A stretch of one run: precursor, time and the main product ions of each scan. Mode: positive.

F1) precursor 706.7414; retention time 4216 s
(689.7200, 3039)|(688.7262, 1732)|(674.7836, 147)|(672.8363, 164)|(671.7110, 10000)|(653.7051, 1084)|(646.7675, 142)|(632.7593, 443)|(622.7443, 347)|(613.6266, 150)|(549.6697, 147)|(382.4095, 156)|(324.3412, 130)|(184.0519, 201)

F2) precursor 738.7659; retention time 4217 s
(721.7267, 4742)|(720.8175, 10000)|(703.7598, 4425)|(687.7964, 1300)|(685.9464, 2403)|(680.8102, 1174)|(673.7526, 3028)|(667.8127, 1123)|(655.8760, 2188)|(650.8670, 1761)|(647.6981, 1348)|(631.7916, 1845)|(607.8422, 1304)|(439.5397, 1433)

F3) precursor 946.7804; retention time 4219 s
(929.8188, 10000)|(911.7842, 903)|(675.5629, 1455)|(673.5627, 314)|(651.5239, 328)|(649.5540, 1306)|(647.5575, 1490)|(627.5545, 1532)|(625.5379, 6431)|(623.5237, 1488)|(601.5233, 7788)|(599.5447, 1722)|(597.6364, 886)|(311.2547, 699)

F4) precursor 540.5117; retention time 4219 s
(494.6130, 10000)|(493.7354, 3061)

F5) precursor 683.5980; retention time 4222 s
(566.6231, 179)|(552.6065, 2157)|(202.1305, 151)|(201.1269, 341)|(161.0263, 642)|(143.0157, 10000)|(133.0312, 134)|(132.1380, 280)|(115.0208, 4182)|(104.9999, 133)

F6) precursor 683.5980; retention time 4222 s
(552.6127, 1011)|(431.2672, 1035)|(413.9196, 201)|(413.2864, 10000)|(142.9763, 275)

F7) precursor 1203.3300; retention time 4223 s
(1186.5249, 992)|(1185.8485, 909)|(504.1955, 3420)|(503.0948, 5137)|(430.0872, 4880)|(429.1243, 10000)|(356.0919, 2905)|(355.0825, 6689)|(342.0956, 1032)|(341.0428, 3174)|(325.0505, 880)|(282.0522, 1736)|(281.0166, 4893)|(267.0192, 823)

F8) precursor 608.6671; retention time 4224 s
(591.7186, 10000)|(590.8633, 6035)|(589.7413, 581)|(576.6861, 690)|(370.4058, 3035)|(300.3627, 1706)

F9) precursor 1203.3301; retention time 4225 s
(505.1285, 4268)|(504.2085, 4548)|(503.0356, 3679)|(432.0977, 3508)|(431.0778, 7227)|(430.0956, 10000)|(429.1457, 9175)|(357.1328, 4109)|(356.0572, 5400)|(355.0561, 9580)|(342.0975, 4004)|(341.0839, 4236)|(282.0376, 4333)|(281.0396, 6250)

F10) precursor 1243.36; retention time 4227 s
(1226.3558, 3952)|(1225.2399, 10000)|(1207.3054, 3334)|(1185.9213, 2869)|(1169.3367, 5050)|(1083.3409, 3814)|(1038.4415, 4329)|(1020.2971, 2919)|(641.7643, 8093)|(639.6271, 3363)|(636.7350, 5821)|(618.6431, 2802)|(616.4711, 2781)|(607.5845, 3483)

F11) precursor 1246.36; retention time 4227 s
(1229.2775, 8857)|(1228.3871, 10000)|(861.0756, 4720)|(829.8058, 3830)|(680.9523, 5271)|(679.9605, 7866)|(671.9905, 4100)|(665.9396, 8614)|(664.8318, 5313)|(641.6562, 3489)|(604.7540, 3410)|(603.5908, 3486)|(594.5900, 3337)|(543.6879, 3359)

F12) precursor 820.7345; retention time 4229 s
(803.7650, 2427)|(785.9567, 117)|(603.6041, 713)|(577.5747, 263)|(576.1846, 112)|(575.5450, 4348)|(550.2242, 273)|(549.5349, 10000)|(547.6010, 1918)|(535.6047, 156)|(523.5064, 153)|(522.2706, 113)|(521.5358, 6597)

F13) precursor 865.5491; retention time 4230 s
(848.5451, 1063)|(847.9020, 706)|(846.9003, 357)|(807.9313, 100)|(491.5239, 10000)|(490.8709, 762)|(489.7446, 115)|(473.4705, 6553)|(417.5128, 110)|(403.4487, 100)|(361.4365, 142)|(339.9845, 1523)|(319.3088, 180)

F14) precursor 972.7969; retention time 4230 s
(955.8954, 10000)|(937.8512, 781)|(699.6438, 778)|(675.6729, 357)|(673.6103, 2382)|(653.6456, 1174)|(651.6259, 9346)|(649.6256, 927)|(627.6350, 2126)|(625.6152, 3970)|(623.5535, 786)|(339.3434, 714)|(313.2956, 451)|(287.2542, 326)

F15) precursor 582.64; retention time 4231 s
(582.6446, 10000)|(564.6356, 1413)|(563.6315, 2984)|(354.4002, 359)|(353.3970, 1637)|(352.3938, 853)|(326.3689, 566)|(325.3655, 2877)|(324.3625, 1794)|(298.3376, 467)|(297.3343, 2621)|(296.3310, 2130)|(269.3032, 1304)|(268.2997, 1240)

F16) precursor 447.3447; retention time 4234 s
(429.5136, 118)|(307.2299, 3140)|(289.8357, 188)|(289.1484, 10000)|(287.2500, 173)|(149.0607, 482)|(141.1457, 8340)|(99.1387, 1824)

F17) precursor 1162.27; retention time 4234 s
(583.6468, 1490)|(582.6440, 7246)|(581.6414, 10000)|(580.6383, 4299)|(564.6356, 188)|(563.6312, 276)|(562.6282, 134)|(353.3965, 113)|(352.3934, 104)|(325.3651, 196)|(324.3621, 212)|(297.3340, 190)|(296.3307, 232)|(268.2993, 138)

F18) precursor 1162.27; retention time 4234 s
(583.4796, 332)|(582.4504, 5703)|(581.7444, 10000)|(581.0824, 6069)|(563.9119, 147)

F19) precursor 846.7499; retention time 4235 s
(829.7242, 3091)|(811.7326, 253)|(603.5483, 416)|(601.5207, 1148)|(577.4820, 136)|(576.3207, 163)|(575.5225, 10000)|(573.5835, 489)|(549.4708, 1299)|(547.5239, 6357)|(521.5108, 145)

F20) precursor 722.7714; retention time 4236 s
(706.4247, 259)|(705.7560, 10000)|(704.9100, 2496)|(703.9848, 338)|(687.7619, 5645)|(686.8750, 497)|(669.7641, 1686)|(664.7704, 167)|(662.6821, 229)|(659.7640, 172)|(647.8336, 931)|(647.1281, 535)|(643.7466, 177)|(353.3063, 159)

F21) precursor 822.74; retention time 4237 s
(805.8228, 3838)|(605.6185, 758)|(577.5405, 5215)|(576.5594, 3665)|(575.5695, 939)|(551.5028, 10000)|(550.5522, 8950)|(549.5683, 5469)|(548.5505, 2360)|(525.5110, 1506)|(524.5292, 1333)|(523.5239, 5703)|(522.5286, 5498)|(521.5400, 1547)

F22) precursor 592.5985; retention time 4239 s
(574.6790, 374)|(382.4097, 3394)|(364.4158, 1234)|(354.4285, 10000)|(338.3828, 1667)|(336.4067, 1689)|(326.3758, 9561)|(310.3790, 2625)|(309.3514, 522)|(308.3838, 1016)|(298.9719, 276)|(298.3297, 7368)|(282.3432, 938)|(270.3137, 4375)

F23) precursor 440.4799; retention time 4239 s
(440.4811, 350)|(384.4193, 568)|(370.4032, 562)|(356.3878, 8574)|(342.3713, 173)|(338.3771, 1660)|(328.3564, 10000)|(314.3415, 216)|(310.3462, 279)|(300.3252, 9893)|(296.3299, 229)|(286.3096, 385)|(282.3146, 757)|(118.1226, 147)

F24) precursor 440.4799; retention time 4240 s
(408.4947, 141)|(384.4276, 475)|(370.4436, 461)|(356.4388, 5781)|(342.3626, 159)|(338.4006, 677)|(328.4004, 8613)|(314.3513, 218)|(300.9926, 365)|(300.3547, 10000)|(286.3315, 587)

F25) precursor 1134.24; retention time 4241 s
(582.6223, 3962)|(581.7279, 10000)|(580.8773, 6997)|(554.5879, 3572)|(553.6412, 9531)|(552.7305, 6011)|(535.6558, 109)|(296.3148, 110)

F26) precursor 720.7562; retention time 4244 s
(702.7422, 375)|(685.7194, 293)|(661.5922, 344)|(648.4431, 245)|(529.9098, 284)|(468.0422, 268)|(358.1066, 261)|(317.8626, 254)|(299.0930, 282)|(184.0727, 10000)|(123.1161, 747)|(109.1014, 333)|(97.1005, 421)|(95.0848, 493)

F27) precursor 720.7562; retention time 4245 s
(720.7540, 2301)|(703.6906, 10000)|(702.6478, 2367)|(685.7473, 2484)|(535.4405, 377)|(493.5526, 361)|(423.2972, 419)|(409.4430, 355)|(367.4228, 396)|(311.3693, 400)|(297.2676, 355)|(283.2377, 475)|(269.2827, 383)|(183.9407, 475)

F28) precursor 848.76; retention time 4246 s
(831.7393, 10000)|(813.8304, 1661)|(603.5906, 3208)|(602.6147, 2251)|(579.5579, 872)|(577.5609, 8716)|(576.5692, 7080)|(575.6018, 4753)|(574.5853, 2166)|(551.5323, 4270)|(550.5439, 3855)|(549.5433, 6089)|(548.5508, 4092)|(547.5713, 1429)

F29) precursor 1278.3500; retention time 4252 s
(1261.3262, 1271)|(1245.3064, 1100)|(505.1341, 3396)|(504.0824, 3093)|(503.0442, 4290)|(431.0705, 3528)|(430.0736, 3831)|(429.0682, 9873)|(357.0407, 3018)|(356.0289, 4324)|(355.0750, 10000)|(341.0204, 3169)|(282.0191, 1335)|(280.9997, 5122)

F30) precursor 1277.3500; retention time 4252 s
(577.2004, 1008)|(504.1401, 2488)|(503.0568, 6250)|(430.0450, 4412)|(429.0632, 10000)|(415.0080, 942)|(356.0207, 3931)|(355.0273, 9995)|(342.0894, 1608)|(340.9530, 3274)|(327.0029, 766)|(324.9609, 1495)|(282.0414, 1560)|(280.9925, 3521)

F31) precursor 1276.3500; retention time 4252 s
(1259.1738, 670)|(577.1453, 865)|(503.0689, 6504)|(429.1126, 10000)|(415.0681, 826)|(369.0414, 511)|(359.0971, 543)|(355.0422, 9663)|(341.0349, 2952)|(326.9566, 615)|(324.9903, 1181)|(299.0278, 506)|(281.0489, 3330)|(266.9905, 764)

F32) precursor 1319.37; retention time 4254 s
(1302.4078, 6001)|(1301.6511, 10000)|(1259.5601, 3760)|(1257.8315, 6232)|(742.7936, 4452)|(736.5455, 3434)|(715.6470, 4145)|(713.0426, 3709)|(711.7820, 4612)|(683.8502, 3110)|(669.8366, 2972)|(597.4233, 3009)|(581.7883, 3344)|(580.8810, 3791)

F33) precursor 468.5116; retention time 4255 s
(468.5119, 7876)|(424.4860, 399)|(412.4500, 924)|(356.3876, 10000)|(340.3926, 3391)|(339.3843, 474)|(338.3770, 7471)|(324.3613, 147)|(282.3147, 420)|(272.2942, 153)|(268.2989, 104)

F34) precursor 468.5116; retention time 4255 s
(412.4663, 3056)|(341.1353, 429)|(339.4190, 10000)|(324.3449, 453)

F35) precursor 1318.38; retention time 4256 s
(1301.1316, 8557)|(1300.3181, 5482)|(1273.4573, 3250)|(1237.1439, 4481)|(1175.2827, 3079)|(1110.3679, 3152)|(1079.7131, 4435)|(934.8224, 3174)|(850.9797, 4309)|(713.7078, 5534)|(711.8257, 5000)|(683.7175, 10000)|(679.4122, 3573)|(652.8650, 3610)

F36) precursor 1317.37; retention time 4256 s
(1301.3794, 3438)|(1300.2034, 7053)|(1299.1169, 5789)|(1045.2849, 5129)|(924.0247, 2615)|(737.9592, 8541)|(736.8353, 3488)|(735.8623, 5684)|(721.9506, 2900)|(713.7130, 10000)|(713.0193, 2847)|(708.7936, 4895)|(684.4069, 3811)|(683.5930, 8904)

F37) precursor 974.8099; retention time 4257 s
(957.8589, 10000)|(939.8301, 676)|(703.7211, 636)|(701.5957, 601)|(677.5941, 383)|(675.5837, 2225)|(653.6147, 2109)|(651.5988, 2134)|(649.5652, 520)|(629.5939, 955)|(628.6012, 479)|(627.6028, 2649)|(625.5676, 1801)|(623.5491, 393)

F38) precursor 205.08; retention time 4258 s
(187.1002, 10000)|(158.1470, 8964)|(115.1575, 9214)

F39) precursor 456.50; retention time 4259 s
(456.4988, 227)|(452.8940, 106)|(443.1506, 105)|(387.7253, 108)|(340.3835, 302)|(339.3791, 191)|(312.3574, 116)|(311.3468, 193)|(302.3318, 8828)|(301.3283, 10000)|(300.3250, 2585)|(284.3234, 138)|(279.3192, 118)|(273.0164, 104)

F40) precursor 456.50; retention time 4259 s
(302.3753, 8813)|(301.4142, 10000)|(300.4392, 2935)

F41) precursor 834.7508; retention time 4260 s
(817.8678, 3008)|(816.8891, 298)|(603.5752, 520)|(591.5964, 325)|(589.5715, 3232)|(577.6172, 1525)|(575.5794, 3450)|(563.5616, 10000)|(561.5756, 2908)|(549.5549, 6768)|(547.6765, 698)|(537.5283, 1287)|(535.5433, 8794)|(521.5104, 582)

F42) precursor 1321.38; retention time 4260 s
(1304.2311, 2576)|(1303.3036, 10000)|(1233.1725, 2236)|(926.9627, 2171)|(923.1901, 2174)|(740.7936, 2211)|(739.7980, 3411)|(738.7180, 1772)|(713.6799, 3060)|(712.5645, 2585)|(710.5394, 2202)|(685.7608, 1795)|(681.5747, 1827)|(670.6117, 1763)

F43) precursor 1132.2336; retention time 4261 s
(582.6442, 719)|(581.6410, 7686)|(580.6376, 9932)|(563.6311, 164)|(562.6278, 216)|(554.6126, 625)|(553.6099, 7202)|(552.6068, 10000)|(535.5994, 136)|(534.5971, 201)|(352.3925, 115)|(324.3619, 225)|(297.3338, 266)|(296.3304, 914)

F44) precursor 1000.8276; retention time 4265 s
(983.8112, 10000)|(965.9340, 596)|(703.6141, 341)|(701.5858, 3301)|(679.5822, 409)|(677.5494, 343)|(655.5888, 818)|(654.5942, 331)|(653.6008, 3557)|(651.5556, 3677)|(649.5703, 571)|(627.5412, 257)|(339.2892, 415)|(313.2596, 315)

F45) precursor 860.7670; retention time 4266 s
(843.8741, 7769)|(843.1906, 738)|(825.8240, 1128)|(615.6237, 1292)|(603.6074, 1940)|(601.5909, 3049)|(589.5860, 8853)|(587.6244, 3044)|(577.5970, 748)|(575.5775, 8843)|(563.5683, 5527)|(561.5904, 10000)|(549.5775, 1273)|(547.5479, 875)

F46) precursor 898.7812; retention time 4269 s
(881.8065, 10000)|(881.1506, 586)|(863.7858, 785)|(653.5594, 955)|(627.5564, 1962)|(625.5358, 1479)|(603.5777, 517)|(601.5374, 1052)|(599.5310, 2438)|(577.5554, 1361)|(575.5310, 2013)|(551.4938, 241)|(549.4902, 2361)|(315.2581, 224)

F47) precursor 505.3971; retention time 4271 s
(487.5452, 10000)|(449.4970, 695)|(421.4939, 1934)|(407.4939, 1599)|(393.3921, 1315)|(379.4628, 1662)|(365.3233, 1414)|(295.3186, 819)|(281.2424, 956)|(277.3405, 774)|(193.2398, 1746)|(151.1523, 1476)|(139.1348, 680)|(111.1453, 876)

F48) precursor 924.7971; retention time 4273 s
(907.8555, 10000)|(889.8832, 524)|(653.6363, 1456)|(651.6100, 1761)|(627.6036, 606)|(625.5885, 3188)|(603.6252, 1951)|(601.5899, 740)|(578.5905, 229)|(577.5898, 2029)|(575.6038, 1862)|(339.3531, 235)|(315.3304, 180)|(313.3291, 308)

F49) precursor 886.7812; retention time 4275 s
(869.8589, 10000)|(869.2171, 1129)|(851.8060, 1624)|(627.5856, 1088)|(615.5610, 2126)|(613.5622, 1176)|(603.6038, 654)|(601.5620, 3757)|(599.5636, 885)|(589.5362, 3879)|(587.5565, 4983)|(575.5517, 1304)|(563.5265, 2563)|(549.5109, 704)

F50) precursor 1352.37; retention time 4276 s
(505.1537, 1991)|(504.1127, 2402)|(503.1126, 3821)|(431.0970, 4111)|(430.1025, 4333)|(429.0834, 10000)|(357.0759, 2007)|(356.0903, 3474)|(355.0724, 8872)|(343.0795, 798)|(342.0236, 1378)|(341.0389, 3599)|(325.0209, 1482)|(281.0134, 2291)

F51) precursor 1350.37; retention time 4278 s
(1316.5609, 271)|(577.1281, 668)|(503.1038, 5039)|(429.7679, 375)|(429.0902, 10000)|(415.0388, 937)|(369.0453, 524)|(358.9935, 498)|(355.0678, 8779)|(341.0322, 3330)|(326.9659, 527)|(325.0093, 1377)|(295.0654, 317)|(281.0242, 2024)

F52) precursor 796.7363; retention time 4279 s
(579.6143, 573)|(551.5906, 6265)|(537.5679, 543)|(524.2864, 204)|(523.5619, 10000)|(495.5379, 1064)

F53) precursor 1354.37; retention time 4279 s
(505.0988, 4961)|(504.0941, 3909)|(503.0341, 3816)|(432.0482, 2646)|(431.0458, 8052)|(430.0466, 8281)|(429.0386, 10000)|(357.0308, 7207)|(356.0500, 5830)|(355.0291, 9678)|(342.9886, 2788)|(342.0519, 3328)|(341.0622, 4128)|(280.9803, 3142)

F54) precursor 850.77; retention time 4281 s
(833.8644, 4136)|(605.6082, 3479)|(604.6517, 2457)|(603.6345, 571)|(579.5687, 5630)|(578.6010, 4524)|(577.6572, 4861)|(576.6440, 3025)|(575.6156, 803)|(551.5720, 9512)|(550.6473, 10000)|(549.6458, 2915)|(523.5433, 485)|(522.5177, 482)

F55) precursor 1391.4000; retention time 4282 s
(1374.2554, 10000)|(1373.2919, 9962)|(1123.1600, 5559)|(1079.0159, 7297)|(953.9871, 6869)|(815.8617, 4516)|(808.9679, 5736)|(788.7773, 6595)|(786.7433, 5015)|(767.9103, 6186)|(759.8287, 9099)|(757.7590, 7365)|(754.6987, 7718)|(695.7548, 5450)

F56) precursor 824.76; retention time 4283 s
(807.7762, 2542)|(806.9878, 554)|(579.5136, 8066)|(578.5783, 5942)|(577.5909, 1296)|(553.4838, 3682)|(552.5118, 3364)|(551.5051, 10000)|(550.5316, 7603)|(549.5684, 2147)|(525.4480, 6758)|(524.4876, 7168)|(523.4921, 2639)|(496.4783, 531)

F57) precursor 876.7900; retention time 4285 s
(859.8367, 6992)|(858.9607, 549)|(841.8453, 739)|(605.5635, 5220)|(604.6122, 4451)|(603.6266, 3833)|(602.5921, 2146)|(601.6044, 567)|(579.5609, 2094)|(578.5560, 2043)|(577.5723, 10000)|(576.6594, 9727)|(575.7009, 2854)|(549.5245, 381)

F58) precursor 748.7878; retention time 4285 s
(731.8228, 2642)|(730.9460, 830)|(730.2528, 136)|(714.8284, 116)|(713.7864, 10000)|(695.8109, 1239)|(674.8552, 235)|(655.8322, 132)|(591.7258, 138)|(492.5883, 327)|(184.0083, 157)|(167.1003, 151)

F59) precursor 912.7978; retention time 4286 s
(895.8150, 10000)|(877.8329, 1013)|(653.5964, 762)|(641.6033, 991)|(639.5908, 850)|(627.5699, 1290)|(625.5861, 392)|(615.5822, 510)|(613.5569, 2192)|(599.5748, 356)|(591.5934, 501)|(589.5622, 1337)|(575.5450, 1017)|(563.5469, 1880)

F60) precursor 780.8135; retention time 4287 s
(780.8159, 10000)|(763.7653, 1194)|(762.8032, 3013)|(761.9177, 509)|(745.8462, 1938)|(745.2416, 600)|(729.8955, 700)|(727.8445, 839)|(715.8956, 880)|(692.7481, 607)|(673.7893, 595)|(545.6039, 657)|(509.5630, 811)|(392.3194, 807)

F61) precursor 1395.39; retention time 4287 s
(1378.2722, 2076)|(1377.4891, 10000)|(1350.5471, 3430)|(1336.2549, 1797)|(1335.4180, 1942)|(1261.3202, 1971)|(1229.5731, 2491)|(1009.1780, 2803)|(877.8126, 1833)|(794.6974, 1971)|(758.0034, 2007)|(729.1597, 2194)|(605.6772, 1721)|(552.7203, 1768)

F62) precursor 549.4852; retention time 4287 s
(549.4857, 9692)|(237.2206, 1332)|(219.2101, 1475)|(211.2051, 1329)|(149.1320, 2045)|(135.1165, 4590)|(123.1165, 3866)|(121.1007, 4803)|(111.1164, 1886)|(109.1008, 6573)|(107.0851, 1483)|(97.1006, 4489)|(95.0850, 10000)|(93.0694, 1320)

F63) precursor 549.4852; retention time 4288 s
(475.4898, 651)|(321.2301, 718)|(313.3090, 10000)|(285.2380, 1156)|(265.2424, 3845)|(247.2354, 884)|(239.2557, 1848)|(237.2190, 3370)|(219.2384, 1197)|(211.1909, 1634)|(149.1566, 725)|(137.1116, 725)|(135.1089, 1037)|(123.1053, 768)

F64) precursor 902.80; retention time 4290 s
(885.8656, 9316)|(885.0338, 1536)|(867.8619, 1158)|(631.6489, 467)|(630.6364, 378)|(629.6200, 179)|(605.5533, 3936)|(604.5355, 4062)|(603.5699, 10000)|(602.6533, 9741)|(601.6503, 2725)|(577.5464, 343)|(576.5565, 411)|(575.5840, 168)

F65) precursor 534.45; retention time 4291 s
(516.5690, 8132)|(296.3206, 10000)

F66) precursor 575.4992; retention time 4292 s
(557.6074, 720)|(501.4832, 1303)|(339.3387, 10000)|(319.2860, 3916)|(313.3301, 2378)|(311.2676, 976)|(265.2793, 2372)|(263.2776, 2398)|(245.2361, 1238)|(239.2429, 1241)|(237.2500, 2402)|(163.1510, 731)|(149.1286, 743)|(135.1070, 990)

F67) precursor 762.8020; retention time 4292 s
(744.8005, 214)|(186.0773, 338)|(185.0761, 712)|(184.0727, 10000)|(124.9994, 305)|(123.1156, 115)|(95.0854, 109)

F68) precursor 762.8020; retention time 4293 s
(745.8166, 10000)|(744.7464, 3796)|(727.8725, 2996)|(727.0630, 413)|(709.9235, 457)|(577.6758, 646)|(549.6370, 341)|(465.4579, 395)|(409.4479, 376)|(353.3902, 527)|(325.4030, 558)|(311.2338, 480)|(283.2323, 460)|(184.0282, 1390)

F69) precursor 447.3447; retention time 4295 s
(429.5054, 145)|(307.1713, 2737)|(289.0770, 10000)|(148.9821, 514)|(141.1281, 7549)|(99.0824, 1680)|(85.1145, 2388)|(83.1120, 175)

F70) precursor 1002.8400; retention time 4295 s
(985.8624, 10000)|(967.9039, 687)|(703.6181, 2839)|(679.6228, 411)|(677.5901, 348)|(657.6360, 699)|(656.6445, 562)|(655.6165, 1805)|(654.5990, 275)|(653.6142, 3828)|(651.6059, 1171)|(629.6069, 219)|(339.3232, 329)|(315.2787, 283)

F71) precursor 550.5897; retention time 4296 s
(550.5914, 10000)|(534.5974, 214)|(533.5842, 61)|(532.5813, 137)|(300.3260, 70)|(298.3099, 77)|(297.3343, 116)|(296.3308, 981)|(283.3185, 172)|(282.3153, 905)|(268.2994, 53)|(95.0851, 68)

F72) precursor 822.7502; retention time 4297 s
(805.8132, 687)|(804.9868, 198)|(579.5849, 731)|(577.5474, 2986)|(565.6265, 168)|(563.4949, 201)|(552.3846, 139)|(551.5214, 10000)|(549.5356, 8086)|(537.5595, 212)|(535.4308, 116)|(523.5241, 3997)|(521.4980, 1010)|(495.4120, 145)

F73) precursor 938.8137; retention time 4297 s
(921.8257, 10000)|(903.8256, 602)|(665.5831, 853)|(653.6038, 963)|(651.5980, 900)|(641.5856, 331)|(639.5724, 2286)|(625.5615, 1021)|(617.5895, 1990)|(615.5799, 470)|(603.5541, 477)|(601.5422, 320)|(591.5767, 1884)|(589.5554, 1387)

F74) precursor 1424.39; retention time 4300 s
(1391.3531, 292)|(1389.8672, 352)|(1169.2968, 236)|(725.0305, 234)|(577.1891, 327)|(503.1194, 4207)|(429.0305, 10000)|(415.0250, 786)|(369.0779, 732)|(359.0180, 452)|(355.0399, 7324)|(340.9723, 3396)|(326.9811, 1056)|(324.9873, 1361)

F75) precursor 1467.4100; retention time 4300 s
(1450.2391, 6948)|(1449.3442, 3997)|(1407.5613, 7666)|(1389.4722, 10000)|(1160.0826, 8574)|(1027.7931, 5752)|(1023.7368, 9644)|(840.9257, 8936)|(836.7756, 7812)|(830.7390, 4490)|(829.7795, 6953)|(796.9238, 6465)|(630.9376, 5913)|(473.5609, 5020)

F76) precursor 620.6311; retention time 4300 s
(602.7964, 280)|(383.0894, 253)|(382.4453, 10000)|(355.0979, 101)|(354.4223, 4329)|(339.0297, 124)|(298.3723, 3562)|(239.3003, 177)

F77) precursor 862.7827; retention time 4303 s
(845.8270, 2227)|(827.7956, 119)|(617.6066, 699)|(603.6282, 2114)|(591.6043, 1814)|(589.5754, 3015)|(577.6066, 4260)|(575.6030, 848)|(565.5906, 286)|(564.3016, 197)|(563.5735, 10000)|(561.6486, 158)|(549.5479, 1298)|(535.5477, 362)

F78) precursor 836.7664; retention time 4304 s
(819.8238, 1677)|(591.6082, 2260)|(579.5792, 145)|(577.5834, 6182)|(565.5697, 2642)|(564.4940, 118)|(563.5898, 10000)|(551.5886, 3464)|(549.5784, 2365)|(538.3844, 160)|(537.5573, 9180)|(535.5738, 776)|(523.5439, 1195)|(509.5383, 399)

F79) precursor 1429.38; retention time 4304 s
(505.1848, 4143)|(504.1411, 4143)|(503.1913, 3318)|(432.2071, 5039)|(431.1471, 10000)|(430.0235, 8379)|(429.0429, 8359)|(357.0532, 7207)|(356.0366, 5854)|(355.0788, 8145)|(342.9883, 3257)|(341.9885, 3430)|(340.9602, 4705)|(324.8828, 2072)

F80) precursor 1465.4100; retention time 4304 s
(1460.1479, 7041)|(1447.2690, 7368)|(1429.4224, 6002)|(1419.3228, 5407)|(1405.3573, 10000)|(1366.7937, 4129)|(1225.4515, 3189)|(1206.8662, 4939)|(1104.9689, 3256)|(1026.0386, 3041)|(852.7942, 3260)|(809.6798, 2993)|(695.6566, 4777)|(574.7626, 7195)

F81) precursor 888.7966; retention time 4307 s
(871.8109, 3293)|(853.8615, 307)|(629.6224, 296)|(617.6146, 1555)|(615.6255, 795)|(603.5781, 4810)|(601.6138, 580)|(591.5677, 833)|(590.2574, 223)|(589.5950, 10000)|(577.5787, 458)|(575.5610, 1545)|(563.5906, 524)|(561.5411, 296)

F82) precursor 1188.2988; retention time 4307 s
(610.6748, 4927)|(609.6714, 10000)|(608.6686, 5454)|(595.6537, 134)|(591.6589, 238)|(582.6437, 4392)|(581.6408, 9741)|(580.6373, 5547)|(563.6307, 273)|(353.3961, 299)|(352.3925, 354)|(324.3612, 206)|(297.3336, 334)|(296.3303, 507)

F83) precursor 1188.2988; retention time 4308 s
(610.4464, 282)|(609.6593, 10000)|(608.8084, 9541)|(595.7554, 121)|(594.7280, 102)|(582.5910, 211)|(581.6378, 8882)|(580.7609, 8877)|(562.6845, 141)

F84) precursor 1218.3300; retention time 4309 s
(611.5260, 287)|(610.4879, 5063)|(609.7232, 10000)|(609.0039, 5571)|(591.7294, 117)

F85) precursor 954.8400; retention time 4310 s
(937.8520, 10000)|(936.9354, 2859)|(936.2816, 298)|(919.8531, 599)|(656.5664, 214)|(655.5965, 2656)|(654.6049, 3079)|(653.6091, 991)|(630.6315, 218)|(629.5831, 235)|(607.5957, 301)|(605.5771, 1604)|(604.5835, 2191)|(603.5922, 1071)

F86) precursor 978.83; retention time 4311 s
(961.9083, 10000)|(679.6673, 1792)|(677.6409, 779)|(657.6790, 1724)|(656.6801, 1429)|(655.6756, 1284)|(653.6664, 892)|(633.6724, 1879)|(632.6952, 1801)|(631.6919, 1135)|(630.6782, 657)|(629.6732, 1355)|(609.7548, 732)|(608.7836, 714)

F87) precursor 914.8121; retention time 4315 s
(897.9426, 9878)|(897.3411, 906)|(879.9089, 1527)|(643.6757, 883)|(641.6716, 931)|(629.6464, 2153)|(627.6227, 798)|(617.6505, 3354)|(615.6486, 10000)|(603.6425, 3132)|(601.6291, 4072)|(591.6715, 1431)|(589.6349, 2148)|(587.6348, 598)

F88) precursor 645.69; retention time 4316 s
(627.7025, 10000)|(618.8000, 7823)|(575.6821, 975)|(561.6941, 1281)|(547.6687, 986)|(491.5493, 950)|(477.5697, 1321)|(449.5407, 922)|(435.5091, 1078)|(407.4324, 1008)|(365.3584, 1006)|(351.3413, 1017)|(323.3415, 952)|(165.1736, 1607)

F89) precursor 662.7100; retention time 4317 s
(645.7365, 8154)|(644.7442, 8046)|(632.8505, 695)|(630.7840, 472)|(627.7355, 900)|(626.9305, 851)|(620.8128, 481)|(607.4233, 10000)|(604.6784, 546)|(551.4243, 1566)|(536.6039, 421)|(394.4645, 880)|(341.4211, 417)|(338.3583, 1448)

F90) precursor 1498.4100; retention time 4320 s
(1464.3868, 720)|(1243.0833, 557)|(1111.3623, 732)|(891.1361, 1036)|(889.8226, 676)|(577.2998, 916)|(503.2020, 6782)|(429.1442, 10000)|(369.2694, 876)|(359.0941, 940)|(355.1186, 7505)|(341.0917, 1744)|(327.0505, 1641)|(325.0151, 2744)

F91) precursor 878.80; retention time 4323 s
(861.8685, 2776)|(860.8999, 235)|(633.6192, 254)|(607.5895, 495)|(606.6320, 345)|(605.5978, 3838)|(604.6156, 3342)|(603.5998, 870)|(579.5462, 10000)|(578.6133, 9653)|(577.6711, 3159)|(576.6014, 256)|(551.5495, 303)|(550.5952, 302)

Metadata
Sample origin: Homo sapiens
MS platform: LTQ Orbitrap Velos
Sample: extract: MPLEx chloroform phase (lipids); method: lipidomics, positive mode, HSS T3 column, LTQ Orbitrap Velos; material: primary human microvascular endothelial cells; treatment: icMERS-CoV infection; time: 24 h
Data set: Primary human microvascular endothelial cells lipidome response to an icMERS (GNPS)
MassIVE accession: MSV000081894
